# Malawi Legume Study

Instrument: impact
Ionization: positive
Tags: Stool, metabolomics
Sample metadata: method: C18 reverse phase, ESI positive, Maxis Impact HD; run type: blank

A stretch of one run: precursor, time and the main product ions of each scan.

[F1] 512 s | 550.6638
298.3460 100
299.3518 19
186.1168 14
297.2886 13
548.6191 12
157.1049 11
215.1420 10
296.2578 10
184.8857 9
233.1811 8
283.2863 7
548.0487 7
190.8967 7
542.5070 7
175.1336 6
110.0788 6
282.2827 6

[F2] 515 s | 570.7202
570.7185 100
175.1354 11
248.1600 7
540.6881 6
264.9191 6
551.4084 6
569.0288 6
159.1347 6
382.8337 6
80.9515 5
291.3497 5
568.5818 5
215.1045 5
342.7647 5
176.1342 5
148.9521 5
557.3485 5
568.3990 5
282.2759 5
421.1385 5
554.5093 5
186.1186 4

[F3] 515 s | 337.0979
335.1783 100
107.0830 52
290.8916 50
109.0997 48
321.3151 42
171.0843 40
260.8480 40
335.0822 40
293.1817 38

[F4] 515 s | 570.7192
570.7210 100
568.5669 6
186.1209 5
569.0425 4
567.5754 4
101.0975 3
282.6965 3
247.8287 3
233.1750 3
567.8940 3
248.1754 3
292.8285 3
567.3748 3
117.0931 3
302.8187 3
533.9672 3
525.7831 3

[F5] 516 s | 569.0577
567.4318 100
117.0927 85
273.1953 77
244.1716 73
566.3459 73
184.8879 68
566.5563 64
371.2377 48
186.1192 47
284.8203 47
305.8755 45
509.4232 45
557.9922 45
226.9560 44
496.3305 44
302.7110 43
80.9479 40
467.3244 40
292.3009 39
311.0223 39
402.8077 37
429.2694 36

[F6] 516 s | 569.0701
117.0915 100
567.3942 67
560.2385 62
215.1328 57
312.3203 50
287.2020 47
441.9453 41
564.8068 41
323.2006 40
543.1795 39
284.8155 35
563.3669 34
147.0176 33
283.2707 33
567.5125 32
83.0839 31
230.9053 31
282.2816 31
312.2855 31
265.1060 30
406.7089 30

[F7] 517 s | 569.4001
117.0910 100
157.1015 71
567.4295 68
186.1235 65
244.1678 60
331.2255 60
389.2819 57
213.1087 54
566.6295 53
501.2148 49
514.6669 49
522.8555 49
545.3776 49
226.9544 47
460.9681 44
548.5553 44
214.1585 43

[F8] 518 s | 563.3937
117.0912 100
81.0315 65
244.1655 47
175.1320 46
561.3594 28
273.1850 25
215.1442 24
389.2508 22
302.2057 21
186.1234 21
292.2200 18
226.9491 17
157.1210 17
233.1741 17
282.2875 16
331.2350 16
491.8730 15
561.4846 14
291.2122 14
118.0967 14
409.2786 14
553.3652 14

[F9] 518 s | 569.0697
117.0907 100
233.1778 62
566.6229 58
184.8901 57
284.8105 52
567.3804 52
186.1194 47
550.5468 45
561.3625 42
267.1096 41
567.4296 38
87.0445 37
175.1312 32
81.0317 32
233.1306 31
311.3129 30
548.3682 30
284.2949 28
561.3240 28
255.1503 27
380.7405 27
549.5480 27

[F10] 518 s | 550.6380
298.3474 100
117.0912 25
175.1333 24
296.3306 20
299.3495 10
547.4968 9
296.2625 8
402.7587 7
297.2930 7
332.3203 6
146.1124 5
285.2542 5
547.3692 5
548.4777 5
123.1095 5
193.1119 5

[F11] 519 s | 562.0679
117.0913 100
81.0310 56
215.1471 52
186.1232 50
302.2083 44
247.8291 35
244.1672 33
560.4955 29
559.5043 28
233.1714 27
313.2045 27
302.7153 19
559.3848 19
267.1829 18
560.3903 18
559.4611 18
99.0783 17
273.1912 17
409.2621 17
190.9011 17
342.2250 15
371.2450 15

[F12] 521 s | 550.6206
298.3481 100
299.3522 28
282.2779 14
296.2565 11
281.2986 11
117.0900 10
175.1342 9
184.8890 9
99.0796 8

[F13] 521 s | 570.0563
117.0911 100
284.8114 62
186.1261 55
329.1899 43
233.1743 40
429.2960 34
305.8832 34
410.2822 31
81.0320 30
539.5814 30
360.2541 28
565.8346 28
331.2031 28
313.1999 27
351.8325 27
538.7434 26
561.6588 26
551.3255 26
532.1107 25
547.0026 25

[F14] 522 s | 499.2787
499.2772 100
496.3362 27
226.9537 19
284.8147 15
285.8172 14
138.0542 9
337.1707 9
347.0309 9
496.8504 8
497.2723 8
171.0142 7
314.2062 7
264.2695 6
406.7504 6
135.1158 6
405.2271 5
456.3344 5
497.1926 5
221.0228 5
473.2565 5
190.9726 5
321.8515 4

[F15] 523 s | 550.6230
550.6304 100
298.3467 11
296.3308 2
299.3500 2
296.2529 1
80.9492 1
245.2301 1
548.4858 1
546.3915 1
175.1331 1
331.2115 1
482.1516 1
513.7173 1
167.9293 1
453.9248 1
216.0976 1
282.2772 1
370.1924 1
529.4778 1
475.6506 1

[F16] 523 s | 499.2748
499.2735 100
496.3323 16
284.8131 13
496.8265 8
184.8874 6
456.3092 4
388.8834 4
90.9779 3
320.8600 3
162.9061 3
358.0883 3
454.8279 3
193.1797 3
405.7419 3
496.6552 2
457.3098 2
179.0710 2
316.8914 2
101.0700 2
286.9832 2
347.9718 2
437.1838 2

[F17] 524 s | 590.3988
590.4039 100
587.5508 32
588.5549 21
576.5768 20
264.2682 17
81.0322 10
117.0891 9
226.9500 6
588.3839 6
558.5628 6
309.1455 6
310.3104 6
570.0424 6
282.2773 5
287.1888 5
180.0369 5
570.3987 5
222.9738 5
284.8067 5
185.8825 5
320.8633 5
505.3321 4

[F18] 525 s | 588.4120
585.4658 100
584.9030 77
586.4604 68
282.8944 46
531.9568 41
329.1908 39
350.8117 39
549.2229 37
273.0620 32
269.8734 31
80.9476 30
252.8713 30
267.1773 30
482.3923 30
180.0783 29
564.3762 29
579.6788 29
282.8088 28
354.7951 28
170.0345 26
481.4208 26
585.3794 26

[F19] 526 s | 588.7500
117.0928 100
586.4642 95
184.8959 70
204.1515 56
175.1301 53
395.3830 53
215.1453 52
387.0335 52
284.8164 51
243.1374 48
231.1673 44
546.7328 43
264.2665 42
248.8663 41
581.7491 40
366.4363 38
583.4043 38
271.1685 37
284.1821 37
302.2103 36

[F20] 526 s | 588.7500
117.0938 100
264.2695 70
585.4753 68
267.1791 62
82.9450 46
215.1479 46
360.2435 46
233.1746 45
244.1725 45
226.9568 43
551.4488 41
554.8854 38
586.5088 38
184.8896 35
567.3529 32
171.1031 30
505.3343 30
583.6193 30
87.0567 29

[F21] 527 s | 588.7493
175.1351 100
215.1467 98
186.1249 91
244.1660 83
586.4736 76
267.1714 70
585.4621 67
81.0274 52
284.8029 49
313.1965 48
585.4988 48
250.8781 46
264.2680 45
582.8616 43
588.7485 43
586.4063 42
174.0906 38
117.0927 37
233.2632 37
186.0957 36
487.2314 36

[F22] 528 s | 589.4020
587.5509 100
589.4000 37
264.2687 34
186.1240 23
117.0907 22
81.0301 14
313.2026 11
389.2534 10
587.4689 10
586.4900 10
285.2094 9
576.5624 8
175.1350 7
273.1902 7
226.9523 7
545.3873 7
137.1091 6
447.2902 6
582.5632 6
115.0755 6

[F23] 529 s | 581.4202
117.0913 100
578.6639 52
175.1309 49
186.1244 47
273.1880 40
81.0289 37
554.3800 33
244.1697 24
564.5585 23
579.6561 22
247.8316 20
228.8143 19
291.2168 19
331.2134 18
215.1463 17
99.0764 16
438.2774 16
302.2095 15
264.2698 15
487.3253 15
565.5734 13
184.8878 13

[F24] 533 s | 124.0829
83.0599 100
84.0573 85
103.8533 83
84.0440 77
115.9640 55
84.9458 53
107.0592 43
116.9701 40

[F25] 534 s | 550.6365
550.6301 100
298.3472 11
299.3534 3
296.3348 1
157.1190 1
296.2495 1
547.3510 1
425.7917 1
255.0106 1
535.3304 1
104.0047 1
147.0145 1
113.1355 1
548.6202 1
512.9943 1

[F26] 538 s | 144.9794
121.9664 100
144.9813 28
131.9617 11
123.9639 5
122.9681 5
121.0061 3

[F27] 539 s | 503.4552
503.4541 100
501.3918 16
184.8876 15
484.3721 7
500.6017 6
195.9686 6
254.8800 6
362.1853 5
249.1079 5
320.8583 4
365.0392 4
467.1435 4
169.0324 4
232.8982 4
322.8718 4
346.7849 4
354.7661 4
371.1618 4
414.7599 4
188.0715 4
101.0693 4
352.7917 4

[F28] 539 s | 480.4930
256.2639 100
282.2823 90
228.2350 51
226.2257 30
243.2382 27
227.2199 26
225.2312 18
149.0990 17
413.3211 16
142.8983 15
279.2543 14
170.9624 13
181.0739 13
300.0587 13
175.0388 13
216.2230 13
285.2975 13
344.7828 13
312.3303 12
191.0552 11
216.8948 11
257.2657 11

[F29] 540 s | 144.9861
121.9661 100
144.9825 33
131.9608 11
121.9239 4

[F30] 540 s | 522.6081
190.9003 100
270.3168 56
80.9470 45
184.8875 44
158.9673 38
520.3951 33
216.9194 31
290.8278 31
299.3452 30
284.8132 26
202.9785 26
288.9415 25
320.8588 23
326.8804 23
395.8312 22
158.9000 21
386.9587 21
520.9985 21
117.0920 20
349.8885 20
358.8149 20
176.1327 19

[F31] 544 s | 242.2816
242.2832 100
85.1009 11
97.0947 4
175.0672 3
184.8829 3
220.9953 3
199.1087 3
201.9774 3
220.9043 3
107.9647 2
233.8992 2

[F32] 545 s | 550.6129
298.3483 100
296.3349 21
299.3574 15
184.8886 9
547.3684 9
547.4561 9
190.9021 7
547.5074 7
548.5274 7
158.9658 6
281.8083 6
501.8244 6

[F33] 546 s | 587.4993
587.5009 100
585.4839 51
583.8845 20
184.8876 13
226.9490 12
80.9463 11
216.9238 10
585.3624 9
140.0704 8
175.1340 8
301.1668 8
101.0955 8
117.0937 8
421.0631 8
252.8840 7
584.3678 7
554.8734 7
165.1328 7
311.2703 7
185.8920 6
248.8303 6
312.2898 6

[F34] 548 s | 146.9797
123.9649 100
146.9789 17
133.9603 11
121.9649 5

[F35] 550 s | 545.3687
545.3638 100
184.8865 46
298.3444 33
295.8883 19
175.0157 19
157.1247 18
208.8996 18
80.9388 18
226.9503 16
432.8683 16
479.0225 16
175.1330 16
542.0892 15
125.1267 14
185.8742 14
242.9212 14
362.8450 14
107.9673 13
162.1125 13
245.2499 13
329.1982 13
89.0611 13

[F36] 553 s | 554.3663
551.6332 100
552.6367 35
550.6297 11
298.3473 7

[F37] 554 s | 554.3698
551.6329 100
552.6354 32
550.6335 13
554.3678 11
298.3496 8
299.3505 8
551.5626 5
552.5668 4
268.3004 4
216.9285 3

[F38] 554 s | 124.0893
124.0869 100
83.0595 3
84.0583 1
122.0984 1
105.9511 1

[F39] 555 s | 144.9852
121.9657 100
144.9829 34
131.9607 11

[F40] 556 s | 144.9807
121.9664 100
144.9835 20
131.9635 11
123.9638 5

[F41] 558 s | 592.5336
311.2963 100
589.5080 38
312.2960 32
265.2550 19
247.2427 18
590.5107 10
266.2564 10
590.3985 9
90.9781 8
81.0695 7
264.2767 6
163.1510 6
577.5756 6
135.1117 6
195.1730 5
248.2472 5
320.8810 5
199.1688 5
311.2542 5
576.5760 5
97.0640 5
590.0588 5

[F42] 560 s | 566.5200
311.2945 100
283.2628 57
563.4941 38
312.2978 26
265.2527 23
564.7135 15
247.2445 15
564.4959 12
237.2186 11
219.2110 9
284.2652 9
111.1171 8
135.1161 8
95.0824 7
139.1497 7
282.2790 7
281.2455 6
266.2574 6
263.2375 5
564.6484 5
362.9229 5
313.2967 4

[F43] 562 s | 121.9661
121.9656 100
103.9562 7

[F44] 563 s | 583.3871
583.3881 100
311.2931 69
283.2638 53
312.2999 28
305.2509 22
284.2651 16
333.2795 14
136.1217 12
247.2495 12
149.1329 12
580.6609 12
581.4208 9
418.9772 8
496.4097 7
265.2560 7
526.7003 7
358.2010 7
471.0121 7
575.9640 7
313.3284 7
237.2182 6
121.0997 6

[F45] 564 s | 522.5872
190.9037 100
270.3144 75
216.9253 61
271.3206 59
184.8932 44
226.9547 43
298.3420 33
481.5877 33
216.2269 29
420.7320 29
336.1800 28
121.1028 27
503.2019 26
192.9021 24
163.1123 23
252.8802 23
374.9708 23
235.0508 22
181.9463 21
375.0786 21
191.1631 20
408.2990 20

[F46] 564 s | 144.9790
121.9662 100
144.9815 23
131.9617 20
122.9681 4
117.9794 3

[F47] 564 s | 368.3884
368.3895 100
132.9879 7
148.0521 6
162.9060 6
210.9869 5
343.7610 5
205.1971 4
220.9319 4
252.8789 4
309.1693 4
338.3433 4
190.0240 4
366.1385 4
140.0698 4
266.2540 4
299.0413 4
291.7186 3
147.0145 3
284.8140 3
300.7621 3
320.0559 3

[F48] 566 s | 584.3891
584.3977 100
582.3765 36
333.2736 32
367.9716 21
582.8833 21
421.2467 17
348.9386 16
581.3531 15
581.6716 14
581.4212 13
581.5997 13
156.0433 12
422.8429 12
90.9791 12
125.1282 12
354.0678 11
338.1046 11
83.0885 10
111.0768 10
312.2912 10
121.0976 10
167.0184 10

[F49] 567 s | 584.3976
584.4002 100
582.3855 31
494.7514 19
82.9443 18
311.2636 17
581.5764 17
312.2990 13
413.9902 12
582.8825 12
331.9567 12
226.9503 11
582.0683 11
205.0853 10
581.4481 10
213.1076 10
293.6977 10
280.2766 9
282.2881 9
560.4769 9
537.8596 9
325.3228 9
353.6659 9

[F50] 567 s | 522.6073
298.3501 100
299.3545 95
270.3112 84
271.3117 58
456.8308 42
269.3146 41
308.0011 38
520.5795 38
188.9035 36
226.9610 36
190.8793 35
320.8665 35
416.2483 35
313.1555 34
226.9315 32
268.2929 32
270.8854 32
282.1812 32
294.9186 31
432.9989 31
493.2114 30
188.9547 28

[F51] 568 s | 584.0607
584.0588 100
582.3698 32
90.9777 18
311.3119 17
582.5269 12
438.7794 11
283.2615 11
326.3093 11
554.8671 11
265.2601 10
289.2647 10
115.0742 9
401.0957 9
582.1920 9
177.1149 8
345.1927 8
277.2126 8
156.8736 8
157.1196 8
293.2006 8
503.0122 8
581.2938 8

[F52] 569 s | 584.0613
584.0638 100
582.3653 13
311.2956 10
157.1225 7
226.9523 6
582.5353 6
333.2818 6
380.7440 6
215.1424 5
295.1780 5
582.4845 5
99.0767 5
316.2016 5
235.1671 5
411.2637 5
272.9885 5
311.2611 5
480.7578 5
578.3763 5
81.0210 5
307.2902 5
273.1845 4

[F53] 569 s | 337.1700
315.1434 100
189.0058 88
199.0046 80
326.9107 63
177.0402 55
125.1308 49
265.2550 41
158.9631 39
164.0759 39
191.0012 39
335.0986 37
169.0318 35
182.0546 35
311.2907 35
185.1565 33
327.1833 31

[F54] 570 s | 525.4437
522.5969 100
523.5967 55
525.4464 20
298.3520 6
270.3217 5
522.5143 3

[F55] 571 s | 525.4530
522.5974 100
523.6030 38
522.5245 8
298.3511 7
190.8989 5
270.3186 5
118.0954 5
222.9799 5
184.8895 4
297.3344 4
523.4314 3
487.4532 3

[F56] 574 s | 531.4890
531.4844 100
226.9501 42
158.9633 17
90.9763 14
362.9171 5
429.2835 4
528.5059 4
227.0306 4
287.0798 4
507.2302 4
331.2247 4
529.4535 4
190.8785 4
161.0177 3
300.2903 3
104.0083 3
140.0711 3
291.1609 3
308.9874 3
486.4622 3
227.9521 3
396.8616 3

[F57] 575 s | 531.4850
531.4871 100
226.9511 32
158.9652 5
90.9733 3
190.9041 2
464.9691 1
181.0222 1
466.1968 1
135.0000 1
317.0062 1
326.8924 1
523.1187 1
197.0652 1
496.7971 1
303.8640 1
199.7808 1
352.8008 1
325.2211 1
484.1765 1
485.2068 1
364.0188 1
486.2271 1

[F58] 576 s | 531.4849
531.4882 100
226.9509 16
90.9771 5
158.9619 3
227.9588 1
529.2435 1
529.4625 1
132.9881 1
393.0794 1
520.4789 1
392.9440 1
185.8964 1
316.8054 1
362.9246 1
190.9230 1
435.8949 1
465.2254 1
485.9505 1
294.9436 1
396.9988 1
228.9476 1
322.9699 1

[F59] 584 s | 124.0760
124.0869 100
123.0918 12
123.9648 4
124.0432 1
123.8573 1

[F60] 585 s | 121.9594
103.9541 100

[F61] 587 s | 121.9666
121.9644 100
122.0965 40
121.1000 8
121.0774 7
122.0705 5

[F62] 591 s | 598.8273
226.9523 100
430.9124 31
90.9781 24
158.9664 20
362.9299 17
294.9348 15
578.5919 12
532.9908 12
574.3571 11
268.8291 10
454.9659 10
596.5971 10
186.1285 9
596.3401 9
531.4725 8
288.0556 8
297.9319 8
326.9302 8
393.0078 8
449.2926 8
462.2144 8
123.9465 8

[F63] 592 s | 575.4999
575.4980 100
573.4966 25
573.3569 15
270.9687 13
268.9680 12
404.9192 11
572.5227 10
341.9777 10
226.9485 9
436.9979 9
216.9260 9
134.0905 8
315.2348 8
186.1210 8
203.0417 8
439.1510 8
135.0028 8
233.0224 8
438.7787 8
542.1843 8
107.9677 7
311.3152 7
